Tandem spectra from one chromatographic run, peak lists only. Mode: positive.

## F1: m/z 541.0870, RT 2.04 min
114.8850:3 116.9862:3 245.0484:4 263.0600:4 271.0269:6 289.0384:7 307.0502:6 313.0390:9 315.0168:15 331.0485:16 333.0281:23 349.0597:5 351.0401:7 357.0279:100 375.0385:69 393.0502:11 417.0462:4

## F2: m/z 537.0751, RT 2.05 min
56.9379:5 80.9484:100 82.8913:7 157.1357:8 203.0530:26 237.0527:19 259.0348:51 281.0415:28 299.0543:29 303.0237:54 321.0345:93 337.9722:14 479.1174:30 501.0996:40

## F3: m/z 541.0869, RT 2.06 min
219.0184:4 245.0483:5 271.0269:4 287.0586:3 289.0369:11 299.0200:2 307.0480:8 313.0379:12 315.0160:16 331.0490:21 333.0275:25 349.0583:5 351.0389:8 357.0277:100 375.0386:80 393.0486:12 417.0452:2

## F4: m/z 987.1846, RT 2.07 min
92.8779:6 145.0460:6 160.9051:7 175.0452:7 183.1296:5 250.3057:6 289.0379:16 313.0382:11 315.0157:7 331.0484:21 333.0297:10 357.0276:100 373.0590:7 375.0390:84 393.0495:19 411.7338:6 417.0501:23 435.0589:18 495.0818:63 513.0913:18 531.0535:9 569.9014:8

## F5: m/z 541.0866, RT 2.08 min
237.0264:2 245.0488:4 271.0281:4 285.0441:3 287.0586:3 289.0388:9 297.0085:3 307.0495:6 313.0383:11 315.0168:13 331.0483:17 333.0285:21 349.0605:6 351.0359:6 357.0278:100 375.0384:73 393.0476:13 495.0841:2

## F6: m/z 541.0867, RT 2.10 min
225.0659:2 237.0261:2 245.0476:5 263.0602:5 271.0274:3 287.0593:3 289.0388:9 303.0532:2 307.0490:6 313.0375:13 315.0169:15 331.0485:18 333.0275:20 349.0600:6 351.0385:5 357.0278:100 375.0388:76 393.0481:10 398.0510:2

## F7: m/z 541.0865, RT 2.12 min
111.0647:3 158.9971:3 180.2071:3 219.0188:4 237.0304:3 245.0479:5 271.0278:4 275.3140:3 289.0388:11 307.0495:6 313.0384:10 315.0176:14 331.0509:19 333.0266:19 337.8920:7 349.0604:5 351.0388:7 357.0280:100 367.3180:3 375.0387:81 393.0492:12 494.5691:4

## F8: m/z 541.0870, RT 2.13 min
137.0454:5 141.9662:5 166.8984:5 177.0065:4 237.0273:5 271.0278:5 307.0500:7 313.0386:11 313.8326:4 315.0172:15 320.0238:5 331.0494:9 333.0284:18 337.9562:8 338.0082:5 351.0393:6 357.0280:100 362.8581:4 375.0384:63 393.0480:14 428.2375:5 472.7679:5

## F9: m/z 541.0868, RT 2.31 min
82.0032:5 85.9118:5 122.9898:5 136.8584:6 139.0641:6 170.9690:7 195.9969:5 262.3023:6 281.3234:7 289.0384:10 313.0392:15 315.0191:16 331.0510:14 333.0284:21 337.9971:15 351.0410:8 357.0278:100 375.0393:67 393.0508:14 456.6536:7

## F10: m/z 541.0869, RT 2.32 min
77.0362:5 156.9907:7 202.0687:6 219.0177:8 220.7725:6 245.0474:6 289.0388:11 307.0494:7 313.0382:13 315.0178:18 331.0497:19 333.0285:26 337.8874:11 337.9236:6 349.0584:7 357.0279:100 375.0391:74 393.0490:14

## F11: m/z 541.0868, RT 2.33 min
75.0024:5 289.0380:10 307.0493:7 315.0175:15 331.0487:21 333.0289:24 336.6592:6 351.0378:8 357.0277:100 375.0380:73 393.0487:11

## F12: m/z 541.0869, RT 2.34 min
54.9586:4 59.8928:4 72.0212:5 289.0376:11 313.0400:8 315.0189:13 331.0495:20 333.0288:28 345.0107:5 351.0376:7 357.0280:100 375.0384:79 393.0514:9 433.0769:6

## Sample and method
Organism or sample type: Plumeria rubra
MS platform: Orbitrap Fusion
Study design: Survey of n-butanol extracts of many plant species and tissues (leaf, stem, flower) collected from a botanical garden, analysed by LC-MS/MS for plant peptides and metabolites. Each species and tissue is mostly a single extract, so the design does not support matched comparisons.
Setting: botanical garden, adult live plants
Material: leaf
Study: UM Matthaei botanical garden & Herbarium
